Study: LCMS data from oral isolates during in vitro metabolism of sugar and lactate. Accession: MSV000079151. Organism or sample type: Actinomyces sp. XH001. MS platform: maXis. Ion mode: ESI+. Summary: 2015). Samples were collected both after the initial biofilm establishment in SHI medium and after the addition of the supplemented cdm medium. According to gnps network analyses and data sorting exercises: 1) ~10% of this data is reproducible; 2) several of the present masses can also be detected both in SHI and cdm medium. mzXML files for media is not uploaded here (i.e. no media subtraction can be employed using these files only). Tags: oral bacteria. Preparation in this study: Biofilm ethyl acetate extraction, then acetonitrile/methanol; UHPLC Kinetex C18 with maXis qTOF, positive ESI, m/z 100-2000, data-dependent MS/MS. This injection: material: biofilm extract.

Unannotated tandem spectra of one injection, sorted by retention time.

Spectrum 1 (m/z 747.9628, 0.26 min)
128.0678:100, 129.0782:5, 129.9593:6, 270.9860:6, 358.9950:8,
372.8941:5, 418.8919:6, 437.9966:10, 450.9105:5, 452.7803:6,
454.9426:9, 491.1528:9, 518.0135:12, 520.9347:8, 584.3832:7,
602.0210:6, 603.0182:10, 605.8854:10, 618.9812:6, 622.0278:5,
644.0109:11, 655.8170:8, 658.0461:9, 660.9389:12, 672.6662:7,
678.0035:6, 685.9605:6, 701.9452:11, 705.9870:7, 732.9681:7,
747.9519:8

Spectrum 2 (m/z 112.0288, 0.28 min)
95.0279:16, 95.0415:15, 96.0083:97, 96.0277:15, 97.0073:13,
98.9754:23, 99.9798:31, 110.0393:16, 110.0594:100, 112.0252:12

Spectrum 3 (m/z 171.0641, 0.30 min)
95.0259:5, 97.0445:6, 100.9976:5, 106.9506:7, 107.9512:4,
110.9619:5, 112.0277:6, 112.9552:4, 113.0314:8, 121.0140:5,
123.0697:5, 124.0719:5, 126.0236:6, 126.0437:5, 126.9592:5,
129.0422:4, 130.9977:6, 133.0034:5, 134.0594:24, 136.9571:6,
137.0666:4, 142.9583:4, 146.9718:4, 149.0152:7, 152.0700:25,
153.0760:6, 155.0540:4, 155.9747:5, 159.0318:6, 164.9640:3,
168.9886:3, 171.0622:100

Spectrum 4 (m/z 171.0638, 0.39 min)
97.0366:4, 105.9343:4, 109.0270:4, 110.9766:3, 111.0353:5,
112.0084:3, 113.0343:2, 113.9651:2, 114.0544:3, 124.0076:5,
124.0719:4, 125.0181:3, 128.9528:6, 131.0027:2, 132.9001:2,
134.0605:11, 135.0632:4, 140.9523:2, 141.0303:4, 142.0179:2,
143.0202:3, 152.0689:15, 153.0718:7, 153.1049:1, 154.0519:3,
156.9880:4, 160.9677:2, 169.0926:3, 171.0617:100

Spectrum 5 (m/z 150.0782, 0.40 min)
91.0544:3, 94.0391:2, 98.9734:3, 103.0536:3, 106.0408:3,
106.0661:4, 107.0699:4, 108.0436:7, 110.0101:3, 110.0335:6,
118.0636:2, 119.0365:3, 119.0704:7, 120.0805:11, 121.0819:3,
121.9661:2, 122.1024:4, 123.0686:5, 125.0158:4, 128.0413:4,
128.9787:3, 130.0818:3, 131.0696:4, 131.9992:6, 132.0827:3,
133.0478:3, 134.0953:38, 135.0281:12, 135.0586:3, 135.1045:100,
136.1079:14, 137.1109:3, 139.0825:4, 148.0547:3, 148.1105:2,
150.0768:36

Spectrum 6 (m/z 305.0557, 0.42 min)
100.0991:8, 110.9745:5, 112.9873:10, 115.0000:6, 121.0031:6,
127.0310:7, 131.0346:6, 131.0710:6, 136.0178:6, 149.0076:6,
149.0868:8, 153.0418:8, 155.0807:100, 156.0817:10, 156.9814:13,
157.0484:16, 157.0819:7, 168.0559:7, 171.0591:10, 172.0682:6,
175.0282:16, 179.0052:8, 186.0603:7, 187.0287:12, 191.0070:5,
193.0386:5, 195.0154:5, 205.0347:9, 206.0792:6, 213.0569:5,
231.0637:5, 233.0495:6, 240.9940:6, 257.0464:5, 264.0267:6,
305.0523:26

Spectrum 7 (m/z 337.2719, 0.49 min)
128.9538:16, 148.0765:15, 153.9803:12, 155.0788:11, 168.9989:13,
185.0986:13, 191.0311:15, 192.0364:12, 199.1082:14, 201.0167:17,
201.0703:12, 203.2265:11, 213.0525:11, 219.0978:11, 227.0083:25,
229.0051:14, 231.0123:12, 235.0623:17, 248.9964:14, 250.0243:14,
252.0645:15, 257.0145:11, 259.0573:20, 265.0625:13, 268.1789:12,
272.0089:17, 273.0186:11, 285.9828:14, 291.0432:21, 299.0300:12,
304.0325:14, 313.1887:15, 314.0966:13, 317.2238:12, 322.0449:11,
337.2732:100

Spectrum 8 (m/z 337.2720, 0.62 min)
120.0796:10, 130.0636:11, 161.0182:9, 166.0873:9, 167.0861:12,
169.0951:100, 170.0973:11, 171.0620:13, 171.1037:10, 176.0486:13,
185.9680:10, 188.9216:11, 204.0358:12, 207.0374:13, 211.0543:9,
217.0552:14, 229.0142:9, 235.0284:11, 235.1261:13, 238.1048:14,
240.9847:10, 248.0520:9, 253.0513:19, 262.0126:11, 267.1175:12,
271.0601:16, 273.0569:10, 289.0684:10, 296.1959:10, 303.1309:13,
312.0837:11, 313.0936:9, 331.2092:9, 335.0450:11, 335.2818:12,
337.2682:60

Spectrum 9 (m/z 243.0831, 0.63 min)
97.0798:9, 103.0516:7, 104.0622:10, 112.9899:6, 120.0821:16,
122.9483:10, 125.0762:13, 126.9772:6, 131.0437:9, 136.9222:9,
141.0988:12, 157.0479:8, 159.0269:10, 166.0831:19, 166.1163:9,
167.0256:8, 172.1205:8, 177.1251:10, 177.9902:11, 181.0968:100,
184.0704:7, 196.9853:10, 197.1194:6, 198.1378:10, 200.9913:9,
202.8862:11, 207.0432:7, 208.9749:8, 217.9505:9, 225.0589:11,
225.9615:13, 226.1740:9, 235.0895:14, 241.0868:7, 243.0842:56

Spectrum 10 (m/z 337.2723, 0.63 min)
120.0816:24, 121.0856:12, 141.1012:6, 167.0911:7, 169.0637:6,
169.0965:100, 171.0600:21, 174.0974:6, 178.9653:6, 202.8645:7,
203.0280:7, 204.0321:8, 207.0492:8, 211.1122:7, 215.0339:6,
228.1236:7, 243.0643:8, 244.9991:9, 247.0563:6, 250.0212:13,
253.0496:17, 253.9925:6, 254.0553:7, 256.9922:8, 271.0604:15,
273.0307:6, 275.8860:8, 276.0546:8, 277.0464:7, 288.0901:6,
297.0893:9, 304.3067:6, 323.2210:6, 331.0841:6, 335.2538:8,
337.2722:31

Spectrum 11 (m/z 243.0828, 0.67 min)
107.0515:18, 111.1213:7, 120.0811:10, 122.0650:15, 125.0692:15,
127.0468:17, 128.9606:11, 131.0027:11, 137.0201:12, 140.9854:10,
151.9448:8, 153.1003:22, 154.0742:9, 166.0820:15, 175.0678:13,
178.9627:8, 180.1067:10, 181.0186:8, 181.0967:75, 182.1020:11,
183.0593:10, 198.1406:17, 199.2065:6, 202.8494:10, 203.9791:8,
205.0093:10, 209.0842:12, 217.1403:15, 224.0539:10, 225.0590:8,
243.0829:100

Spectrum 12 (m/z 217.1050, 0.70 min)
99.0942:9, 107.0536:13, 115.0513:13, 121.0360:17, 123.0521:13,
131.0050:10, 134.9592:11, 135.1095:12, 137.0177:11, 139.0121:9,
139.0707:16, 152.0282:13, 157.1427:12, 158.9767:18, 172.0787:12,
175.1099:10, 176.9715:10, 186.0359:11, 187.1369:14, 188.1647:5,
189.0558:11, 193.0029:17, 197.9949:12, 208.0983:17, 217.1048:100

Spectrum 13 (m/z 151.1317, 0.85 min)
95.0706:4, 98.9734:3, 105.0615:7, 106.0654:6, 108.0795:7,
110.0016:8, 117.0710:4, 119.0713:8, 120.0833:20, 121.0838:7,
122.0986:7, 124.0164:7, 131.9955:8, 132.0801:7, 132.9599:8,
134.0953:50, 134.9454:8, 134.9985:7, 135.1037:100, 136.1070:18,
137.1040:5, 143.0559:5, 149.1197:5, 151.1295:16

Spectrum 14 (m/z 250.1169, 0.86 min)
108.0526:9, 122.0959:9, 133.0999:6, 143.9428:6, 146.0562:10,
149.0614:8, 152.0356:9, 167.9167:7, 168.0583:6, 169.9110:7,
171.0594:7, 175.0257:6, 184.0705:5, 189.0011:6, 190.0504:8,
206.9287:10, 209.0901:11, 211.9719:7, 217.0788:10, 221.0110:8,
223.9617:12, 232.2209:12, 234.1324:12, 239.0732:10, 250.1141:100

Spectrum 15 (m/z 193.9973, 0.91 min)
98.0568:67, 98.9753:67, 100.9977:61, 107.0678:57, 110.9724:51,
112.9984:44, 120.0527:30, 124.9669:61, 125.0759:81, 128.9810:44,
130.0523:61, 130.9458:82, 131.0027:63, 146.0324:65, 146.9742:39,
148.0571:97, 148.9885:77, 149.0541:47, 150.9846:57, 158.9666:71,
160.0298:63, 162.0021:91, 163.0576:61, 163.0881:65, 167.0564:87,
172.0683:67, 174.9861:62, 176.0672:66, 177.0006:100, 178.9627:62,
192.0861:67, 192.1137:76

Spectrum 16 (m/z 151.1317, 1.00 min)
94.0738:7, 97.9839:7, 100.9511:7, 103.0516:8, 106.0623:6,
120.0803:7, 123.1072:8, 128.0401:9, 128.9606:6, 132.0034:7,
133.1021:8, 134.0966:47, 134.9406:7, 135.1030:100, 136.0131:4,
136.1090:28, 137.0480:7, 141.9772:6, 151.1303:34

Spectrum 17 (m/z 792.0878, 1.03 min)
130.0659:3, 169.1205:3, 171.0619:100, 172.0646:12, 173.0722:2,
175.0833:3, 247.0938:3, 263.0962:3, 300.0755:3, 320.0195:3,
350.9482:2, 384.0090:3, 396.8241:3, 401.0614:3, 406.0228:3,
418.2523:3, 445.6641:2, 449.5504:4, 483.5255:4, 507.2619:4,
556.8918:3, 559.1249:5, 566.4949:3, 585.4513:3, 595.8842:3,
615.8949:3, 621.9203:3, 622.0131:2, 622.9978:3, 643.8842:3,
644.0087:14, 645.0069:10, 648.1736:4, 716.9725:2, 734.1049:3,
761.4398:2

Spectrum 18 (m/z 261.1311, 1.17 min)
118.0701:28, 119.9241:32, 122.0738:26, 131.0050:37, 136.0016:28,
136.0782:19, 139.0543:20, 141.0988:32, 148.0908:34, 164.0808:28,
167.0809:100, 168.0611:31, 183.0620:25, 185.0432:9, 187.9819:19,
194.9098:23, 195.0654:34, 196.9071:17, 202.0706:18, 213.0889:28,
215.0252:26, 215.0818:33, 220.9310:23, 220.9754:17, 221.0316:49,
221.0582:30, 238.9501:26, 248.9148:19

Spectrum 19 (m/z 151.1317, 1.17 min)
107.0515:7, 109.0083:7, 110.0101:8, 110.0623:4, 111.0143:6,
115.0299:6, 115.9624:7, 120.0774:12, 121.0763:14, 124.0165:5,
132.0069:5, 132.0824:4, 134.0945:47, 134.9707:7, 135.0216:5,
135.0401:14, 135.1040:100, 136.1089:13, 139.0614:8, 148.1952:4,
151.1318:22

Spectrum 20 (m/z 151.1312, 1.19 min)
95.0512:11, 98.9417:10, 106.0039:8, 107.0721:7, 111.0101:6,
117.0537:7, 118.0679:9, 118.9714:9, 120.0809:37, 121.0841:8,
123.0940:11, 132.0054:12, 134.0106:9, 134.0970:61, 135.0424:9,
135.1046:100, 136.0712:11, 136.1064:25, 139.0144:8, 149.1148:9

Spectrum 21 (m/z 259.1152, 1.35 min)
91.0572:10, 109.0956:9, 112.0863:5, 128.9855:11, 131.0004:13,
142.8941:9, 157.1202:8, 158.0596:8, 159.0419:10, 170.1055:8,
175.0414:13, 175.1073:9, 176.9635:10, 184.1488:13, 187.0716:14,
189.0232:10, 195.9699:7, 198.8808:8, 200.0360:11, 202.9061:10,
219.0213:12, 219.0654:11, 220.8689:9, 237.8991:12, 242.0865:11,
243.0995:10, 245.0972:12, 257.0305:5, 257.0991:12, 257.2380:18,
257.2667:6, 259.1122:100

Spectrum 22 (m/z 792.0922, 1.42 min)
168.0405:4, 171.0625:100, 171.1766:2, 172.0652:19, 246.0345:3,
265.1339:3, 285.0916:3, 397.9708:2, 408.0948:3, 540.0066:3,
586.3331:4, 601.4941:5, 606.8506:3, 621.9901:2, 624.8423:3,
635.7795:2, 635.9903:3, 637.9743:4, 639.9564:2, 643.7328:4,
644.0079:14, 644.0849:2, 645.0143:6, 646.0021:3, 646.0375:3,
648.0270:3, 653.7441:2, 657.9744:3, 663.0073:4, 677.9618:2,
678.9778:3, 685.0848:3, 705.9949:3, 719.0206:4, 721.9212:3,
769.0375:3

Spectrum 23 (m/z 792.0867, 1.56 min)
171.0612:100, 172.0652:18, 173.0618:3, 224.0182:4, 287.9619:5,
298.1104:2, 363.8758:3, 433.0582:4, 442.5273:3, 457.3313:4,
467.9687:3, 470.5338:4, 471.4149:4, 471.9898:5, 483.3070:3,
519.0830:4, 522.1800:5, 523.6773:3, 550.4252:3, 622.0399:3,
636.0106:2, 638.9048:4, 644.0107:23, 644.0916:4, 645.0254:6,
646.0175:4, 657.0458:3, 668.6152:4, 670.4845:4, 698.2800:5,
705.9687:3, 714.7904:4, 715.9662:3, 727.0210:2, 750.0049:3,
788.4309:3

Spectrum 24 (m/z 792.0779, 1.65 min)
171.0614:100, 172.0662:11, 173.0749:4, 213.9818:3, 214.0778:3,
276.9780:3, 290.9822:2, 403.9684:3, 434.0278:4, 449.0233:3,
458.8520:3, 482.0128:2, 486.9013:3, 496.2468:2, 530.1230:5,
535.9446:4, 550.4252:4, 568.3678:5, 598.8906:3, 602.0068:3,
606.9243:2, 622.0220:3, 624.0318:4, 625.6884:3, 625.9772:3,
626.0818:4, 643.6421:3, 643.8768:3, 644.0121:23, 647.0142:2,
692.7847:3, 702.9472:2, 702.9894:4, 706.0321:3, 712.8224:2,
729.9161:2

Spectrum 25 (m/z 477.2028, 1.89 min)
136.0783:3, 168.0303:3, 188.9710:4, 202.0368:3, 216.0655:3,
235.0726:5, 236.0745:3, 237.0926:3, 253.0829:12, 261.1245:3,
263.1254:3, 271.0536:4, 271.0917:8, 277.0642:3, 280.0943:6,
281.0798:23, 282.9118:4, 283.1046:100, 283.9706:3, 284.1080:4,
285.1220:3, 289.1060:3, 298.7293:3, 299.0898:24, 300.0894:3,
301.1247:3, 309.2042:3, 317.0994:9, 332.9467:3, 335.0908:4,
431.1925:3, 451.1979:4, 455.5471:4, 456.0385:3, 456.5486:3,
477.1985:10

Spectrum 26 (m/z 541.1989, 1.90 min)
280.0689:3, 283.1044:100, 284.1075:15, 295.9256:2, 299.0681:13,
300.0777:5, 301.0754:3, 301.1152:3, 317.0784:27, 318.0803:8,
330.0912:3, 335.0895:13, 336.0861:3, 345.0766:25, 346.0784:8,
346.1591:4, 363.0852:15, 364.0898:5, 477.2054:3, 541.1932:2

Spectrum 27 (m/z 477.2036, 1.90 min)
166.0445:3, 171.0491:2, 172.9937:3, 179.1199:2, 219.1073:3,
220.1154:4, 235.0695:4, 253.0867:5, 256.0647:3, 263.0705:3,
271.0939:6, 272.0944:2, 280.0907:6, 281.0790:14, 282.0864:5,
282.8749:2, 283.1046:100, 284.1060:8, 289.1026:7, 299.0907:23,
301.1160:3, 317.1035:10, 318.1082:3, 319.0449:3, 331.9632:3,
335.0893:5, 372.1834:3, 378.1661:3, 429.0337:3, 445.5467:3,
455.5423:3, 460.5588:3, 461.2153:3, 462.4827:2, 464.5480:3,
477.2035:5

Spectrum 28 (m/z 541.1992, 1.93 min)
280.1015:4, 283.1051:100, 284.1077:14, 299.0686:16, 300.0736:3,
317.0804:21, 318.0836:2, 335.0927:12, 336.0976:3, 345.0755:23,
346.0765:7, 346.1547:3, 363.0863:22, 364.0848:4, 365.0821:2

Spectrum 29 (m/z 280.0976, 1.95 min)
107.0495:65, 109.0853:34, 127.0850:26, 136.0853:57, 155.0853:30,
163.0018:23, 173.0723:38, 181.1365:25, 183.0433:29, 193.0168:47,
198.0482:37, 198.1267:31, 201.0987:31, 207.1178:41, 211.0324:38,
217.1316:37, 219.0538:27, 219.1105:85, 220.1129:25, 223.1939:36,
225.0173:37, 232.0633:31, 233.1317:32, 234.1142:33, 234.2208:26,
234.7358:30, 235.0760:54, 235.1171:25, 246.1220:38, 249.1096:29,
253.0839:40, 254.0909:29, 261.1224:69, 271.0974:37, 278.2157:34,
280.0947:100

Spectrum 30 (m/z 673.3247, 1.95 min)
193.1385:6, 224.0004:6, 235.0726:6, 236.0763:6, 253.0827:6,
254.0814:8, 263.0706:6, 271.0967:15, 275.0703:6, 280.0975:18,
281.0804:70, 282.0864:11, 299.0916:100, 300.0910:13, 317.0990:46,
317.1814:7, 324.0554:6, 337.1944:6, 346.1555:6, 368.0523:6,
379.1653:7, 410.1575:7, 410.6547:9, 411.1643:6, 413.0228:6,
447.0416:6, 477.1995:62, 477.2596:6, 478.1407:6, 478.1975:30,
478.5151:7, 479.1982:8, 495.2130:38, 496.2145:6, 518.2628:6,
547.5110:6

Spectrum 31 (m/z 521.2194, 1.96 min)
107.0480:3, 136.0762:18, 155.0812:8, 233.1249:4, 234.1325:3,
235.0745:2, 261.1222:100, 262.1245:18, 263.1274:2, 280.0963:3,
299.0903:4, 300.0925:2, 317.0968:3, 327.2330:4, 477.1996:5,
501.2091:5, 502.1910:2, 519.2186:3, 521.2167:7

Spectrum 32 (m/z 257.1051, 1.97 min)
96.0473:13, 98.0597:15, 107.0495:26, 109.9893:10, 125.0315:11,
135.0428:12, 136.0738:32, 145.0625:12, 147.0250:13, 153.0631:10,
154.0175:12, 154.0714:18, 155.0739:11, 168.0638:12, 183.9086:13,
184.9004:15, 189.1216:12, 197.1268:43, 198.1286:23, 202.0226:14,
203.1103:10, 205.1890:13, 216.1014:26, 219.1097:100, 226.1053:11,
229.0626:12, 234.1117:77, 234.1485:14, 235.0757:18, 235.1093:16,
236.0794:13, 237.1172:11, 241.0838:13, 243.1137:23, 255.0722:12,
257.1041:13

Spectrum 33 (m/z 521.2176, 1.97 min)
107.0478:4, 136.0758:22, 155.0817:6, 233.1242:5, 234.1277:2,
253.0829:2, 261.1228:100, 262.1265:18, 263.1294:4, 323.0941:2,
325.0991:2, 414.1793:2, 477.2023:3, 495.2041:3, 519.2144:6,
521.2122:8

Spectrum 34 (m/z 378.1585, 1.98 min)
51.0648:16, 107.0495:10, 112.0695:10, 116.0697:12, 155.0070:10,
165.0178:11, 167.1157:10, 169.0043:11, 175.0073:12, 180.0053:13,
180.9785:11, 181.0964:10, 195.0155:10, 240.9850:11, 253.0230:10,
253.0568:13, 253.0896:12, 257.0977:10, 280.0955:100, 281.2439:13,
297.0514:10, 298.0544:11, 299.0674:20, 300.0655:12, 303.1277:14,
314.0682:12, 315.0602:32, 317.0775:28, 331.2313:10, 332.0939:10,
339.0855:30, 340.0693:14, 349.0832:11, 353.1629:10, 359.2704:10,
372.1183:12

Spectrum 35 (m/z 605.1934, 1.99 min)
130.9572:11, 131.9544:12, 166.9897:11, 194.9711:10, 229.0505:13,
236.0305:10, 280.0966:100, 299.0688:78, 302.0649:10, 316.9653:11,
317.0808:97, 318.0821:24, 321.0709:18, 324.2131:13, 335.0886:62,
336.0887:21, 337.0519:10, 343.2292:12, 345.0758:85, 346.0709:15,
347.0995:11, 359.0705:11, 363.0846:58, 364.0893:31, 377.1259:10,
378.1651:12, 408.0429:10, 410.1746:22, 410.6561:19, 431.1554:11,
460.5633:10, 488.1056:11, 504.5320:10, 559.1818:33, 560.1875:22,
605.1923:11

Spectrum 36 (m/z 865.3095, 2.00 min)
196.0202:9, 213.0571:8, 245.0897:10, 283.1161:8, 303.0584:9,
317.0793:29, 318.0858:42, 333.0563:10, 335.0888:21, 336.0820:9,
338.0575:9, 339.0828:10, 343.0571:9, 344.0630:9, 345.0742:98,
346.0842:47, 347.0931:15, 363.0837:58, 364.0887:32, 366.1116:11,
389.1000:8, 405.0812:9, 419.9966:11, 469.1234:8, 491.0603:9,
510.1622:8, 547.5949:9, 555.3155:10, 559.1787:32, 605.1930:100,
606.1921:62, 607.2015:23, 607.6308:10, 624.2064:9, 635.1177:10,
753.9192:9

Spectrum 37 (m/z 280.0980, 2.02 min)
105.0003:8, 107.0498:9, 126.0774:7, 136.0017:9, 136.0748:30,
137.0737:8, 141.9821:13, 150.0374:9, 154.0496:9, 154.0755:9,
155.0720:8, 158.0096:9, 168.0329:7, 175.0099:13, 179.9866:8,
182.0403:8, 191.0084:10, 193.9304:8, 199.0241:10, 199.0578:8,
205.0208:8, 211.0351:13, 212.0647:8, 215.0370:9, 219.1053:12,
223.0364:7, 240.1053:10, 241.0165:7, 241.0498:8, 242.0551:9,
246.0346:8, 246.2251:8, 261.1227:24, 269.0533:9, 271.0732:10,
280.0953:100

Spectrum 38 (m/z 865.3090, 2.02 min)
112.9879:11, 241.0653:10, 241.1055:13, 283.1044:13, 299.0681:46,
300.0678:12, 317.0789:57, 318.0840:12, 319.0841:13, 335.0490:14,
335.0871:17, 336.0932:12, 343.1075:12, 345.0718:84, 346.0732:30,
347.0863:20, 363.0840:61, 364.0928:40, 365.1031:12, 380.0588:12,
381.0977:10, 467.0866:9, 480.9823:10, 485.0413:16, 508.5900:11,
542.9197:11, 559.1827:26, 560.1826:12, 593.0606:16, 605.1890:100,
606.1906:39, 607.1994:23, 608.0381:11, 608.1941:13, 641.1908:11,
831.2665:10

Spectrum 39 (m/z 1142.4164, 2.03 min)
283.1037:6, 284.1081:3, 298.1174:3, 335.0890:3, 362.0645:87,
363.0674:14, 366.0615:3, 378.1042:3, 380.0752:100, 381.0822:17,
382.0655:5, 394.1039:3, 493.5596:3, 556.3383:3, 559.1909:5,
570.0488:4, 573.5562:3, 577.1556:3, 583.1187:4, 588.0453:3,
589.0834:3, 620.1569:3, 622.1808:83, 623.1834:23, 623.9773:4,
624.1866:8, 625.1959:6, 626.1833:6, 626.3658:4, 747.6262:4,
749.7499:4, 821.0672:4, 833.7070:4, 882.2925:12, 883.3059:8,
884.3092:4

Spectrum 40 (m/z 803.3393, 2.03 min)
136.0842:14, 261.1181:22, 269.0468:11, 280.0959:62, 281.1034:12,
281.2339:10, 282.0920:13, 283.1040:100, 284.1038:19, 287.0981:10,
299.0656:32, 317.0745:22, 318.0966:9, 321.0816:11, 335.0946:17,
336.0916:11, 345.0271:11, 345.0802:37, 346.0758:11, 351.0200:17,
363.0818:25, 364.0922:22, 386.1064:10, 410.1502:51, 410.6580:62,
411.1684:10, 435.1067:10, 501.1001:12, 540.2109:11, 540.7145:22,
540.7795:10, 541.2025:14, 542.1902:10, 543.1982:11, 566.1686:10,
606.2192:16
